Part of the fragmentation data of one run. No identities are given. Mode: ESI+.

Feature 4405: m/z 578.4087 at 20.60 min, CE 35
- big peaks (over 50%): 560.4018
- mid-size peaks (10 to 50%): 255.1905
- small peaks (up to 10%): 561.3867

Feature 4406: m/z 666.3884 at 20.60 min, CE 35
- big peaks (over 50%): 606.3203
- small peaks (up to 10%): 648.3076

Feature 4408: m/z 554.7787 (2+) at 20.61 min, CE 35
- big peaks (over 50%): 326.3010, 392.4189, 473.7727, 490.8211, 536.2026, 537.1669, 538.2292, 542.4973, 548.3957, 682.9349, 691.3331
- mid-size peaks (10 to 50%): 307.7678, 315.3442, 374.0475, 426.7769, 429.3624, 493.1995, 495.3216, 497.0699, 507.4879, 510.5823, 511.2495, 531.3018, 540.3151, 546.0475, 608.8650, 630.2195, 632.2881, 665.6315, 676.5054, 677.3431, 692.2513, 693.1755, 700.4952, 733.6458, 748.3867

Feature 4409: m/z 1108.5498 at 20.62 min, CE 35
- big peaks (over 50%): 1048.4373
- small peaks (up to 10%): 1030.5511, 1090.6057

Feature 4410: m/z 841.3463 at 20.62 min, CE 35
- big peaks (over 50%): 679.1488, 684.2131, 809.2471
- mid-size peaks (10 to 50%): 522.2501, 626.3152, 629.1938, 643.2297, 647.2230, 652.2899, 791.1671, 805.1612, 823.2010
- small peaks (up to 10%): 464.3423, 490.2277, 611.0289, 651.6203, 661.0281, 670.0124, 773.2949

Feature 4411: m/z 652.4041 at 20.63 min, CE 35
- big peaks (over 50%): 592.4040
- mid-size peaks (10 to 50%): 574.4692
- small peaks (up to 10%): 545.3634, 634.3597

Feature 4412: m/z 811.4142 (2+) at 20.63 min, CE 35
- big peaks (over 50%): 680.2216, 736.7844
- mid-size peaks (10 to 50%): 666.1724, 680.9767, 722.7581, 737.4653, 788.5867, 1165.6460
- small peaks (up to 10%): 723.5939, 728.0663, 793.8625, 1066.5012, 1067.4908, 1164.6260, 1166.7023, 1222.5223

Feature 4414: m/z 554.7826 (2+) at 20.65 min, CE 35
- big peaks (over 50%): 536.4432
- mid-size peaks (10 to 50%): 307.9899, 326.1943, 354.0713, 363.2177, 374.3106, 382.5534, 392.1844, 406.2372, 426.5828, 431.4194, 441.0600, 443.9238, 457.5099, 467.2207, 468.3370, 473.6664, 481.0449, 481.9716, 510.2179, 513.9844, 517.6862, 529.5955, 531.5621, 532.4145, 538.3033, 540.3738, 542.1409, 543.4070, 546.2963, 576.0776, 594.0104, 621.0677, 632.7520, 691.3409, 749.4507

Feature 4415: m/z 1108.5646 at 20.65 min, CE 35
- big peaks (over 50%): 1048.4431
- small peaks (up to 10%): 1030.5042, 1090.4946

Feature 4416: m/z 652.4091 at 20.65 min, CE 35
- big peaks (over 50%): 592.4394
- mid-size peaks (10 to 50%): 574.3702
- small peaks (up to 10%): 545.3080, 634.3672

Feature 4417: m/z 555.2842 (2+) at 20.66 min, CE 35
- big peaks (over 50%): 394.4837, 546.2055
- mid-size peaks (10 to 50%): 327.6837, 379.3545, 383.4285, 393.1365, 420.6844, 423.1600, 429.5188, 439.8690, 455.6187, 457.4412, 465.1571, 473.4109, 474.5266, 475.5436, 488.5130, 511.1249, 519.2742, 537.1142, 538.2366, 540.4443, 543.4116, 692.2349, 703.5381
- small peaks (up to 10%): 247.1642, 373.1873, 395.2485, 407.2360, 430.2278, 436.2056, 464.3214, 490.7606, 494.1953, 535.1965, 576.2717

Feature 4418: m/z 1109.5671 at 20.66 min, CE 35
- big peaks (over 50%): 1049.5186
- mid-size peaks (10 to 50%): 1031.4258, 1048.8232, 1091.4526

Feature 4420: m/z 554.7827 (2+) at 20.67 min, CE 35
- big peaks (over 50%): 372.2427, 392.0536, 473.8900, 490.3282, 536.2001, 538.2977, 547.9157, 691.4330
- mid-size peaks (10 to 50%): 254.0701, 393.2770, 406.7506, 416.3707, 430.0648, 461.3290, 465.4454, 468.3354, 468.9911, 480.3137, 491.4108, 493.0914, 495.7095, 500.0332, 505.1007, 511.0889, 522.4761, 533.2566, 537.5439, 576.1165, 613.4125, 632.1143, 633.1490, 668.4418, 678.5752, 692.2706, 702.8459, 747.8376

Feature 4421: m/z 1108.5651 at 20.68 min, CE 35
- big peaks (over 50%): 1048.4818
- small peaks (up to 10%): 1030.4150, 1090.5657

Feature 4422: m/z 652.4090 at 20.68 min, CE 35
- big peaks (over 50%): 592.4202
- small peaks (up to 10%): 545.3164, 574.3588, 634.3356

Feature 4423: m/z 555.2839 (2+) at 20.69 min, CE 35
- big peaks (over 50%): 393.2285, 394.2568, 407.2429, 427.4861, 537.2744, 538.2582, 543.3901
- mid-size peaks (10 to 50%): 210.0568, 271.2225, 276.1819, 356.4924, 383.2220, 389.9423, 392.2838, 398.1257, 411.7808, 449.7798, 453.1357, 458.3435, 464.8697, 467.7756, 473.5617, 474.2931, 504.1332, 509.2355, 517.0795, 530.5740, 535.0583, 540.5145, 548.9667, 633.7786, 679.5159, 692.4724, 694.3657, 808.3392, 810.9266

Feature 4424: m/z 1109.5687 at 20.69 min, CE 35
- big peaks (over 50%): 1049.3928
- mid-size peaks (10 to 50%): 1031.4464
- small peaks (up to 10%): 1091.5145

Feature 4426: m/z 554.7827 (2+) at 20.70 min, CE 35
- big peaks (over 50%): 372.2391, 392.4492, 473.5337, 536.2923, 633.0342, 690.7464
- mid-size peaks (10 to 50%): 186.1823, 233.2959, 306.3423, 345.7734, 353.6829, 393.2714, 404.6512, 407.5309, 426.2839, 451.6737, 480.8762, 491.4059, 498.6107, 508.1565, 510.0366, 510.8541, 513.1762, 515.5318, 519.2676, 533.0325, 537.2059, 538.1469, 542.3950, 676.9860, 680.0887, 692.2485, 703.5596, 724.5378, 726.0199, 765.5112

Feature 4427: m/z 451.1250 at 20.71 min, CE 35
- big peaks (over 50%): 289.1265

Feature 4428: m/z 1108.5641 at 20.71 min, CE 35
- big peaks (over 50%): 1048.4519
- small peaks (up to 10%): 1030.4443, 1090.5015

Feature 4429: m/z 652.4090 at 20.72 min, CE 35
- big peaks (over 50%): 592.4133
- mid-size peaks (10 to 50%): 574.3943
- small peaks (up to 10%): 545.2330, 634.2986

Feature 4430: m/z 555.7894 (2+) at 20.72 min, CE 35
- big peaks (over 50%): 474.3657, 537.1678, 636.4095
- mid-size peaks (10 to 50%): 212.6972, 289.3618, 294.7463, 307.2722, 326.3697, 374.5195, 393.0450, 394.2083, 407.1085, 422.5512, 425.2257, 440.2621, 447.2653, 456.1455, 465.6313, 473.4620, 475.2420, 482.2682, 511.3430, 514.1184, 515.0969, 519.2399, 528.7053, 538.2099, 539.6389, 656.7095, 785.1439
- small peaks (up to 10%): 231.2959, 369.1821, 370.9991, 469.7422, 546.1747, 696.3316

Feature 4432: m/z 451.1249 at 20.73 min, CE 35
- big peaks (over 50%): 289.1090

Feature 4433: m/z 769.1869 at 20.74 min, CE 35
- big peaks (over 50%): 503.1191, 751.0818
- mid-size peaks (10 to 50%): 297.2343, 339.0422, 381.2460, 485.2210, 520.9815, 527.0175, 544.9780, 562.9282, 611.2678, 715.1133, 732.9671, 750.3336
- small peaks (up to 10%): 273.1925, 315.0539, 363.3000, 423.2054, 484.5524, 487.1106, 490.7520, 505.0303, 508.9387, 520.3745, 568.9797, 587.2153, 594.9305, 629.0528, 671.0605, 707.3091, 708.4415, 709.4850

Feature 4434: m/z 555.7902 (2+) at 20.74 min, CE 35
- big peaks (over 50%): 537.1542
- mid-size peaks (10 to 50%): 271.2155, 307.1164, 375.3009, 392.2305, 393.3381, 394.4055, 405.1937, 412.4240, 425.3270, 458.1570, 474.2106, 474.8182, 495.4180, 514.1037, 519.1606, 522.4789, 538.4377, 544.8903, 636.5004, 785.8765
- small peaks (up to 10%): 177.4642, 213.2479, 229.1228, 289.2324, 308.1426, 310.1973, 312.3906, 332.2480, 354.7862, 373.2073, 414.1680, 454.0325, 539.2536, 543.0165, 573.5124

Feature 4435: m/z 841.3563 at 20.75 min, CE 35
- big peaks (over 50%): 647.2236, 679.1389, 684.2228, 809.3080
- mid-size peaks (10 to 50%): 522.2996, 626.2191, 643.1135, 652.1452, 791.1724, 805.3243, 823.1429
- small peaks (up to 10%): 464.1802, 490.3099, 603.2465, 629.2068, 661.2018, 670.2708, 773.2956

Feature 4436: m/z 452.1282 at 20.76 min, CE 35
- big peaks (over 50%): 290.1467
- mid-size peaks (10 to 50%): 289.0103, 434.2523
- small peaks (up to 10%): 420.1833

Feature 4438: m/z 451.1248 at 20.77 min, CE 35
- big peaks (over 50%): 289.0981

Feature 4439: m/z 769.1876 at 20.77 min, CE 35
- big peaks (over 50%): 503.1504, 545.0385, 751.2675
- mid-size peaks (10 to 50%): 297.1968, 315.1602, 339.1443, 381.3882, 485.0926, 520.4514, 521.2358, 527.1699, 562.8901, 611.1384, 708.3063, 715.0361, 732.8770, 750.3935
- small peaks (up to 10%): 219.2004, 273.2820, 363.0476, 467.2304, 478.3046, 507.9647, 548.7051, 569.1197, 587.0140, 593.0661, 606.3628, 629.1332, 694.6254, 695.5746, 706.2368, 745.5190

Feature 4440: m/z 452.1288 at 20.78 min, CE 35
- big peaks (over 50%): 290.0733
- mid-size peaks (10 to 50%): 289.1182, 434.0066
- small peaks (up to 10%): 420.0591

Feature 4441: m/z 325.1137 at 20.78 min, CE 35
- big peaks (over 50%): 268.1252, 269.1999
- small peaks (up to 10%): 162.8168, 213.0798, 282.1093, 307.2177

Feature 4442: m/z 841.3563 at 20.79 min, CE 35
- big peaks (over 50%): 647.2206, 679.1382, 684.1680, 809.2455
- mid-size peaks (10 to 50%): 464.2393, 522.2438, 626.1714, 643.2360, 652.2097, 755.1791, 773.2358, 791.2768, 805.1878, 823.1812
- small peaks (up to 10%): 371.1629, 490.2281, 611.2419, 629.2466, 634.2576, 661.1307, 666.1917, 787.1356

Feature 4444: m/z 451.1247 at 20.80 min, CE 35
- big peaks (over 50%): 289.1122

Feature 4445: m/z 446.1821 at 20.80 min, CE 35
- big peaks (over 50%): 284.1661

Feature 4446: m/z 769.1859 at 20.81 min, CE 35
- big peaks (over 50%): 502.9872, 750.5309, 751.3030
- mid-size peaks (10 to 50%): 297.2569, 300.2314, 337.0527, 339.3154, 374.9470, 380.2910, 381.1525, 423.0688, 426.4572, 485.2580, 487.0969, 521.3224, 545.2747, 548.9865, 562.9949, 606.7693, 607.4641, 680.1889, 697.0914, 712.9075, 724.7968, 726.1656, 733.0826, 736.4430, 737.4863, 754.9258
- small peaks (up to 10%): 356.3221, 358.3949, 425.0651, 505.1508, 613.0044, 625.3619, 647.4437

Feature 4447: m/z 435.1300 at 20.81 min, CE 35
- big peaks (over 50%): 273.0716, 417.0974
- mid-size peaks (10 to 50%): 268.3223, 315.1371, 321.3619, 339.1902, 368.9895, 369.6644, 380.9298, 399.2872
- small peaks (up to 10%): 250.0447, 255.0821, 274.3165, 285.3546, 297.2426, 306.1332, 351.4149, 353.3840, 359.0304, 377.3204, 388.9860, 398.4233, 407.2493, 419.3106

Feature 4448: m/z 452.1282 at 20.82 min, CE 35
- big peaks (over 50%): 290.1448, 434.2305
- mid-size peaks (10 to 50%): 289.1300, 377.7778, 416.1557
- small peaks (up to 10%): 209.2572, 245.1824, 273.9834, 280.3122, 296.0538, 309.1078, 328.1716, 332.3568, 417.1076, 424.2043, 434.9789, 440.2804

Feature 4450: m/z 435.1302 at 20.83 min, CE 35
- big peaks (over 50%): 273.2111, 417.0861
- mid-size peaks (10 to 50%): 251.2930, 297.2014, 315.0429, 339.2024, 353.6663, 369.1174, 381.0722, 399.1593
- small peaks (up to 10%): 205.1753, 209.2056, 209.9635, 231.2423, 255.0465, 269.2492, 303.1151, 325.2744, 336.6918, 349.1539, 417.6971

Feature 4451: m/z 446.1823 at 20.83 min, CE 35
- big peaks (over 50%): 284.1163

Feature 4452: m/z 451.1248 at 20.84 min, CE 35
- big peaks (over 50%): 289.1127
- mid-size peaks (10 to 50%): 361.7524, 404.8553, 433.2479
- small peaks (up to 10%): 257.1747, 269.3321, 288.1013, 331.2118, 385.1844, 390.9480, 393.1046, 439.0457

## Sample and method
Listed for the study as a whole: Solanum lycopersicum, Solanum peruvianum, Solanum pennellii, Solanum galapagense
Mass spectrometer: LTQ-FT (Thermo Fisher Scientific)
Sample: tissue: fruit; cultivar: LA1589; organism: Solanum pimpinellifolium
Data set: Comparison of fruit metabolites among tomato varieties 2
